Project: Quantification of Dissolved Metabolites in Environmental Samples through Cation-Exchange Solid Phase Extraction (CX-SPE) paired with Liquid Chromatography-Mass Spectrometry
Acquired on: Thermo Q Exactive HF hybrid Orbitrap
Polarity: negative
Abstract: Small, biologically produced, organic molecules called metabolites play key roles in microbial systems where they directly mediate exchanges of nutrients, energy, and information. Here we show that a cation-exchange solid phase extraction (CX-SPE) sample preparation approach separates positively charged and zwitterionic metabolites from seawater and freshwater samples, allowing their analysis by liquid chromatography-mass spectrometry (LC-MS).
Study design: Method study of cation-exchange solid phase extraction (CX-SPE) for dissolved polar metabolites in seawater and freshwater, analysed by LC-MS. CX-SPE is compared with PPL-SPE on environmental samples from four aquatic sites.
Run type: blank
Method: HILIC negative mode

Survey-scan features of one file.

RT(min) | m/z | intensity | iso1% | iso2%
9.24 | 246.057 | 4.1e5 | - | -
9.26 | 286.912 | 3.8e5 | - | -
9.26 | 210.931 | 3.3e5 | - | -
9.30 | 88.003 | 4.4e5 | - | -
9.40 | 80.964 | 6.9e5 | - | -
9.54 | 61.987 | 1.9e6 | - | -
9.70 | 65.013 | 6.5e5 | - | -
9.78 | 61.987 | 2.1e6 | - | -
9.92 | 154.947 | 1.9e6 | - | -
10.01 | 248.973 | 5.7e7 | 2 | -
10.01 | 166.054 | 2.5e7 | - | -
10.01 | 61.987 | 1.8e7 | - | -
10.01 | 107.035 | 1.2e7 | 4 | 25
10.01 | 106.040 | 1.1e7 | 6 | 4
10.01 | 132.056 | 6.2e6 | 6 | -
10.01 | 121.051 | 5.2e6 | - | -
10.01 | 145.051 | 3.6e6 | 7 | 3
10.01 | 131.035 | 2.6e6 | 7 | 16
10.01 | 82.040 | 2.3e6 | - | -
10.01 | 171.067 | 2.3e6 | - | -
10.01 | 133.051 | 2.2e6 | - | -
10.01 | 66.009 | 2.2e6 | - | -
10.01 | 118.040 | 2.0e6 | - | -
10.01 | 148.051 | 2.0e6 | - | -
10.01 | 157.051 | 1.9e6 | 8 | -
10.01 | 163.062 | 1.8e6 | - | -
10.01 | 159.067 | 1.8e6 | - | -
10.01 | 120.056 | 1.7e6 | - | -
10.01 | 90.009 | 1.6e6 | - | -
10.01 | 134.035 | 1.6e6 | - | -
10.01 | 91.029 | 1.6e6 | 4 | -
10.01 | 147.067 | 1.5e6 | - | -
10.01 | 200.094 | 1.4e6 | - | -
10.01 | 122.035 | 1.4e6 | - | -
10.01 | 136.051 | 1.3e6 | - | -
10.01 | 130.040 | 1.3e6 | - | -
10.01 | 173.083 | 1.3e6 | 10 | -
10.01 | 175.062 | 1.2e6 | - | -
10.01 | 135.067 | 1.2e6 | - | -
10.01 | 168.049 | 1.2e6 | - | -
10.01 | 179.057 | 1.1e6 | - | -
10.01 | 150.066 | 1.1e6 | - | -
10.01 | 105.045 | 1.0e6 | - | -
10.01 | 162.067 | 9.4e5 | - | -
10.01 | 186.078 | 9.2e5 | - | -
10.01 | 172.062 | 8.4e5 | - | -
10.01 | 202.073 | 8.2e5 | - | -
10.01 | 108.019 | 8.2e5 | - | -
10.01 | 198.078 | 8.0e5 | - | -
10.01 | 189.078 | 7.8e5 | - | -
10.01 | 146.071 | 7.2e5 | - | -
10.01 | 160.062 | 7.1e5 | - | -
10.01 | 177.078 | 7.0e5 | - | -
10.01 | 81.045 | 6.8e5 | - | -
10.01 | 124.051 | 6.7e5 | - | -
10.01 | 184.062 | 6.7e5 | - | -
10.01 | 96.959 | 6.6e5 | - | -
10.01 | 144.056 | 6.3e5 | - | -
10.01 | 149.046 | 6.1e5 | - | -
10.01 | 123.055 | 6.1e5 | - | -
10.01 | 119.024 | 6.1e5 | - | -
10.01 | 95.024 | 6.0e5 | - | -
10.01 | 185.083 | 5.9e5 | - | -
10.01 | 201.078 | 5.8e5 | - | -
10.01 | 216.089 | 5.8e5 | - | -
10.01 | 161.046 | 5.6e5 | - | -
10.01 | 108.056 | 5.3e5 | - | -
10.01 | 225.089 | 5.0e5 | - | -
10.01 | 156.996 | 5.0e5 | - | -
10.01 | 187.062 | 4.9e5 | - | -
10.01 | 191.093 | 4.8e5 | - | -
10.01 | 160.051 | 4.8e5 | - | -
10.01 | 190.073 | 4.7e5 | - | -
10.01 | 110.035 | 4.6e5 | - | -
10.01 | 199.007 | 4.6e5 | - | -
10.01 | 138.066 | 4.4e5 | - | -
10.01 | 174.078 | 4.4e5 | - | -
10.01 | 178.062 | 4.1e5 | - | -
10.01 | 174.067 | 4.1e5 | - | -
10.01 | 134.071 | 4.0e5 | - | -
10.01 | 173.046 | 4.0e5 | - | -
10.01 | 72.992 | 4.0e5 | - | -
10.01 | 93.008 | 4.0e5 | - | -
10.01 | 228.089 | 4.0e5 | - | -
10.01 | 84.019 | 3.8e5 | - | -
10.01 | 158.072 | 3.8e5 | - | -
10.01 | 152.046 | 3.8e5 | - | -
10.01 | 210.078 | 3.7e5 | - | -
10.01 | 148.952 | 3.7e5 | - | -
10.01 | 135.055 | 3.6e5 | - | -
10.01 | 137.035 | 3.5e5 | - | -
10.01 | 151.062 | 3.5e5 | - | -
10.01 | 199.073 | 3.5e5 | - | -
10.01 | 146.035 | 3.5e5 | - | -
10.01 | 183.067 | 3.5e5 | - | -
10.01 | 230.105 | 3.4e5 | - | -
10.01 | 158.046 | 3.4e5 | - | -
10.01 | 97.040 | 3.3e5 | - | -
10.01 | 162.078 | 3.3e5 | - | -
10.01 | 165.077 | 3.2e5 | - | -
10.01 | 239.106 | 3.2e5 | - | -
10.01 | 161.082 | 3.1e5 | - | -
10.01 | 196.063 | 3.1e5 | - | -
10.01 | 96.056 | 3.1e5 | - | -
10.01 | 94.004 | 3.1e5 | - | -
10.01 | 111.019 | 3.0e5 | - | -
10.01 | 117.019 | 3.0e5 | - | -
10.01 | 104.024 | 3.0e5 | - | -
10.01 | 203.093 | 3.0e5 | - | -
10.01 | 169.051 | 2.9e5 | - | -
10.01 | 188.057 | 2.9e5 | - | -
10.01 | 156.056 | 2.9e5 | - | -
10.01 | 188.094 | 2.9e5 | - | -
10.01 | 149.082 | 2.9e5 | - | -
10.01 | 191.057 | 2.9e5 | - | -
10.09 | 61.987 | 3.0e6 | - | -
10.09 | 230.013 | 9.1e5 | 8 | -
10.15 | 61.987 | 2.5e6 | - | -
10.15 | 61.996 | 3.8e5 | - | -
10.22 | 122.035 | 3.1e5 | - | -
10.28 | 128.032 | 1.7e6 | 2 | 5
10.33 | 61.001 | 4.4e5 | - | -
10.36 | 95.975 | 4.5e5 | - | -
10.44 | 61.987 | 2.3e6 | - | -
10.50 | 76.969 | 3.6e6 | - | -
10.50 | 129.018 | 1.0e6 | - | -
10.50 | 85.028 | 3.0e5 | - | -
10.52 | 61.987 | 2.2e6 | - | -
10.60 | 100.984 | 4.9e5 | - | -
10.61 | 61.987 | 2.1e6 | - | -
10.84 | 195.051 | 6.5e5 | 8 | -
10.85 | 115.003 | 1.8e6 | 5 | -
10.87 | 71.013 | 4.2e5 | - | -
11.08 | 173.957 | 5.7e5 | - | -
11.17 | 96.976 | 9.2e5 | - | -
11.21 | 95.979 | 1.4e6 | - | -
11.22 | 174.954 | 3.6e5 | - | -
11.24 | 94.979 | 2.6e7 | - | -
11.26 | 172.957 | 5.6e6 | - | -
11.26 | 154.947 | 2.4e6 | - | -
11.27 | 65.013 | 7.0e5 | - | -
11.27 | 92.024 | 5.8e5 | - | -
11.27 | 122.035 | 3.1e5 | - | -
11.34 | 61.987 | 2.0e6 | - | -
11.39 | 351.041 | 1.7e6 | 11 | 2
11.53 | 165.019 | 4.8e6 | 8 | 1
11.53 | 121.028 | 1.6e6 | 8 | -
11.63 | 61.987 | 2.0e6 | - | -
11.74 | 61.987 | 2.5e6 | - | -
11.76 | 232.925 | 1.0e6 | - | -
11.76 | 80.964 | 7.3e5 | - | -
11.76 | 116.927 | 5.6e5 | - | -
11.76 | 61.996 | 3.3e5 | - | -
11.76 | 194.906 | 3.2e5 | - | -
11.76 | 194.940 | 3.1e5 | - | -
11.78 | 154.947 | 2.4e6 | - | -
11.83 | 131.035 | 4.8e5 | - | -
11.83 | 61.001 | 4.5e5 | - | -
11.93 | 61.987 | 2.1e6 | - | -
12.07 | 61.987 | 2.0e6 | - | -
12.14 | 61.987 | 1.9e6 | - | -
12.28 | 61.987 | 1.9e6 | - | -
12.45 | 122.967 | 3.3e5 | - | -
12.63 | 389.126 | 3.8e5 | - | -
12.65 | 353.150 | 3.6e6 | 1 | 2
12.65 | 352.146 | 5.2e5 | - | -
12.65 | 122.035 | 3.9e5 | - | -
12.65 | 66.009 | 3.5e5 | - | -
12.68 | 147.029 | 4.1e5 | - | -
12.70 | 61.987 | 2.0e6 | - | -
12.71 | 117.018 | 4.5e5 | - | -
12.73 | 121.043 | 7.6e6 | 5 | 1
12.73 | 96.976 | 6.1e5 | - | -
12.73 | 77.053 | 5.0e5 | - | -
12.73 | 122.035 | 4.0e5 | - | -
12.75 | 171.015 | 5.9e5 | - | -
12.76 | 61.987 | 1.8e6 | - | -
12.80 | 90.009 | 3.0e5 | - | -
12.86 | 96.976 | 5.8e5 | - | -
12.95 | 61.987 | 2.0e6 | - | -
13.03 | 96.976 | 5.7e5 | - | -
13.03 | 82.040 | 4.3e5 | - | -
13.03 | 122.035 | 2.9e5 | - | -
13.05 | 61.987 | 1.8e6 | - | -
13.20 | 103.003 | 4.7e5 | - | -
13.23 | 61.987 | 1.9e6 | - | -
13.23 | 61.001 | 4.7e5 | - | -
13.24 | 116.927 | 3.9e5 | - | -
13.31 | 133.013 | 2.2e6 | 5 | -
13.33 | 96.976 | 5.2e5 | - | -
13.34 | 165.019 | 1.0e6 | 11 | -
13.34 | 121.028 | 3.0e5 | - | -
13.44 | 61.987 | 1.5e6 | - | -
13.52 | 92.024 | 3.9e5 | - | -
13.60 | 61.987 | 1.7e6 | - | -
13.60 | 80.964 | 6.8e5 | - | -
13.69 | 82.040 | 4.3e5 | - | -
13.70 | 61.987 | 1.8e6 | - | -
13.70 | 122.035 | 4.0e5 | - | -
13.70 | 122.967 | 3.6e5 | - | -
13.72 | 228.932 | 5.8e5 | - | -
13.75 | 96.976 | 4.8e5 | - | -
13.75 | 61.001 | 3.9e5 | - | -
13.77 | 100.985 | 5.7e5 | - | -
13.83 | 294.904 | 2.9e5 | - | -
13.85 | 135.944 | 5.4e5 | - | -
13.86 | 188.939 | 3.5e5 | - | -
13.94 | 100.985 | 5.7e5 | - | -
13.96 | 162.959 | 5.2e5 | - | -
14.04 | 96.976 | 4.2e5 | - | -
14.16 | 122.035 | 3.4e5 | - | -
14.30 | 99.988 | 1.4e6 | - | -
14.32 | 200.986 | 7.3e6 | 7 | 5
14.32 | 155.988 | 6.4e5 | 7 | 5
14.32 | 96.976 | 4.2e5 | - | -
14.42 | 95.979 | 6.7e5 | - | -
14.42 | 96.976 | 4.2e5 | - | -
14.45 | 92.024 | 5.5e5 | - | -
14.45 | 122.035 | 5.4e5 | 8 | -
14.45 | 66.009 | 3.4e5 | - | -
14.47 | 61.987 | 1.6e6 | - | -
14.57 | 90.009 | 3.2e5 | - | -
14.60 | 61.987 | 1.4e6 | - | -
14.64 | 288.950 | 3.0e5 | - | -
14.78 | 88.987 | 3.6e6 | - | -
14.83 | 138.970 | 3.0e6 | - | -
14.85 | 194.927 | 2.6e6 | - | -
14.85 | 216.909 | 1.2e6 | - | -
14.85 | 61.001 | 4.6e5 | - | -
14.85 | 79.956 | 3.8e5 | - | -
14.85 | 97.958 | 3.2e5 | - | -
14.86 | 96.959 | 4.2e7 | 0 | 4
14.86 | 118.941 | 2.1e6 | - | -
14.89 | 252.915 | 6.4e5 | - | -
14.91 | 270.926 | 3.3e5 | - | -
14.97 | 96.976 | 4.9e5 | - | -
14.99 | 158.934 | 3.7e5 | - | -
15.02 | 96.976 | 4.4e5 | - | -
15.09 | 61.987 | 1.5e6 | - | -
15.30 | 154.947 | 5.0e5 | - | -
15.30 | 122.035 | 3.9e5 | - | -
15.34 | 172.957 | 1.2e6 | - | -
15.48 | 122.035 | 3.7e5 | - | -
15.53 | 96.976 | 3.9e5 | - | -
15.70 | 122.035 | 4.4e5 | - | -
15.73 | 61.987 | 1.3e6 | - | -
15.76 | 96.976 | 3.6e5 | - | -
16.04 | 61.987 | 1.5e6 | - | -
16.06 | 96.976 | 3.7e5 | - | -
16.14 | 61.987 | 1.3e6 | - | -
16.14 | 82.029 | 5.5e5 | - | -
16.14 | 122.035 | 5.4e5 | - | -
16.16 | 66.009 | 3.8e5 | - | -
16.21 | 117.018 | 2.9e5 | - | -
16.26 | 117.928 | 2.9e5 | - | -
16.27 | 116.927 | 2.6e6 | - | -
16.27 | 194.905 | 1.3e6 | - | -
16.27 | 134.894 | 2.8e5 | - | -
16.29 | 121.051 | 5.1e5 | - | -
16.49 | 135.944 | 5.2e5 | - | -
16.60 | 61.987 | 1.2e6 | - | -
16.93 | 61.987 | 1.3e6 | - | -
16.98 | 92.024 | 5.9e5 | 5 | -
16.98 | 136.051 | 5.9e5 | - | -
16.98 | 120.056 | 5.7e5 | - | -
16.98 | 105.045 | 5.7e5 | - | -
16.98 | 122.035 | 5.2e5 | - | -
16.98 | 66.009 | 3.4e5 | - | -
17.00 | 130.040 | 5.3e5 | - | -
17.05 | 96.976 | 3.4e5 | - | -
17.13 | 96.976 | 3.5e5 | - | -
17.19 | 61.987 | 1.1e6 | - | -
17.27 | 100.985 | 5.4e5 | - | -
17.36 | 61.987 | 1.2e6 | - | -
17.49 | 118.941 | 3.4e5 | - | -
17.51 | 122.035 | 4.9e5 | 7 | -
17.52 | 61.987 | 1.1e6 | - | -
17.74 | 96.976 | 3.5e5 | - | -
17.93 | 122.035 | 5.4e5 | - | -
17.93 | 90.009 | 4.1e5 | - | -
18.03 | 61.987 | 1.1e6 | - | -
18.05 | 92.024 | 6.8e5 | - | -
18.23 | 136.051 | 6.2e5 | - | -
18.33 | 120.056 | 6.3e5 | - | -
18.33 | 86.024 | 3.7e5 | - | -
18.38 | 61.987 | 1.3e6 | - | -
18.38 | 61.001 | 4.6e5 | - | -
18.46 | 122.035 | 6.1e5 | - | -
18.50 | 95.979 | 5.0e5 | - | -
18.53 | 61.987 | 1.1e6 | - | -
18.55 | 96.976 | 3.6e5 | - | -
18.64 | 96.976 | 3.0e5 | - | -
18.73 | 61.987 | 1.2e6 | - | -
18.76 | 96.976 | 3.1e5 | - | -
19.01 | 61.987 | 1.2e6 | - | -
19.12 | 105.045 | 5.2e5 | - | -
19.25 | 135.944 | 3.0e5 | - | -
19.40 | 95.979 | 5.1e5 | - | -
19.50 | 100.985 | 6.1e5 | - | -
19.55 | 105.045 | 7.0e5 | - | -
19.56 | 81.045 | 5.5e5 | - | -
19.60 | 122.967 | 3.8e5 | - | -
19.66 | 61.987 | 1.2e6 | - | -
19.66 | 96.976 | 3.3e5 | - | -
19.71 | 61.987 | 1.1e6 | - | -
19.81 | 61.987 | 1.3e6 | - | -
20.02 | 108.019 | 5.0e5 | - | -
20.02 | 124.051 | 4.4e5 | 10 | -
20.10 | 82.029 | 6.9e5 | - | -
20.24 | 61.987 | 1.1e6 | - | -
20.28 | 150.066 | 6.2e5 | - | -
20.28 | 133.051 | 5.3e5 | - | -
20.28 | 123.055 | 5.2e5 | - | -
20.28 | 98.024 | 4.3e5 | - | -
20.28 | 162.067 | 3.8e5 | 8 | -
20.28 | 186.078 | 3.5e5 | - | -
20.43 | 82.029 | 9.2e5 | - | -
20.43 | 124.051 | 5.5e5 | 7 | -
20.46 | 86.024 | 5.0e5 | - | -
20.46 | 93.008 | 4.1e5 | - | -
20.51 | 61.987 | 1.1e6 | - | -
20.58 | 122.035 | 9.9e5 | - | -
20.58 | 136.051 | 9.9e5 | - | -
20.58 | 107.024 | 6.3e5 | - | -
20.58 | 95.024 | 6.1e5 | - | -
20.58 | 125.035 | 4.1e5 | - | -
20.58 | 189.078 | 3.9e5 | 12 | -
20.58 | 187.062 | 3.5e5 | - | -
20.63 | 118.040 | 7.1e5 | - | -
20.65 | 80.964 | 5.6e5 | - | -
20.69 | 147.067 | 4.0e5 | 6 | -
20.69 | 177.078 | 3.0e5 | - | -
20.73 | 61.987 | 1.2e6 | - | -
20.79 | 86.024 | 5.6e5 | - | -
20.79 | 61.001 | 4.3e5 | - | -
20.79 | 90.970 | 3.6e5 | - | -
20.81 | 110.035 | 5.7e5 | - | -
20.81 | 111.055 | 3.6e5 | - | -
20.81 | 137.035 | 2.9e5 | - | -
20.82 | 120.056 | 8.8e5 | - | -
20.82 | 163.062 | 8.6e5 | - | -
20.82 | 121.051 | 8.4e5 | - | -
20.82 | 82.040 | 6.7e5 | - | -
20.82 | 81.045 | 6.3e5 | - | -
20.82 | 175.062 | 5.6e5 | - | -
20.82 | 159.067 | 5.1e5 | - | -
20.82 | 97.040 | 3.8e5 | - | -
20.82 | 161.046 | 3.1e5 | - | -
20.92 | 228.932 | 5.9e5 | - | -
20.96 | 119.024 | 3.1e5 | - | -
21.00 | 188.939 | 3.1e5 | - | -
21.00 | 294.904 | 3.1e5 | - | -
21.02 | 82.029 | 7.7e5 | 6 | -
21.02 | 138.066 | 3.5e5 | - | -
21.02 | 96.976 | 3.4e5 | - | -
21.04 | 132.056 | 1.8e6 | 9 | -
21.04 | 131.035 | 8.7e5 | - | -
21.04 | 105.045 | 7.3e5 | - | -
21.04 | 130.040 | 7.0e5 | 9 | -
21.04 | 157.051 | 5.8e5 | - | -
21.12 | 61.987 | 1.2e6 | - | -
21.15 | 135.944 | 4.9e5 | - | -
21.20 | 162.959 | 6.1e5 | - | -
21.30 | 61.995 | 3.9e6 | - | -
21.35 | 61.987 | 1.0e6 | - | -
21.40 | 106.040 | 8.9e6 | 5 | -
21.40 | 107.035 | 3.2e6 | - | -
21.40 | 109.040 | 3.2e6 | - | -
21.40 | 83.024 | 3.1e6 | - | -
21.40 | 91.029 | 1.7e6 | - | -
21.40 | 145.051 | 1.3e6 | - | -
21.40 | 136.051 | 1.1e6 | 7 | -
21.40 | 148.051 | 1.0e6 | 9 | -
21.40 | 92.024 | 9.8e5 | - | -
21.40 | 134.035 | 9.3e5 | - | -
21.40 | 82.029 | 7.3e5 | - | -
21.40 | 171.067 | 5.6e5 | - | -
21.40 | 124.051 | 5.0e5 | - | -
21.40 | 121.040 | 4.3e5 | - | -
21.40 | 149.046 | 3.6e5 | - | -
21.40 | 137.035 | 3.1e5 | - | -
21.41 | 94.992 | 4.2e5 | - | -
21.43 | 160.051 | 3.2e5 | - | -
21.46 | 156.012 | 8.5e6 | 7 | 5
21.46 | 100.985 | 6.3e5 | - | -
21.49 | 61.987 | 1.2e6 | - | -
21.49 | 123.055 | 4.3e5 | - | -
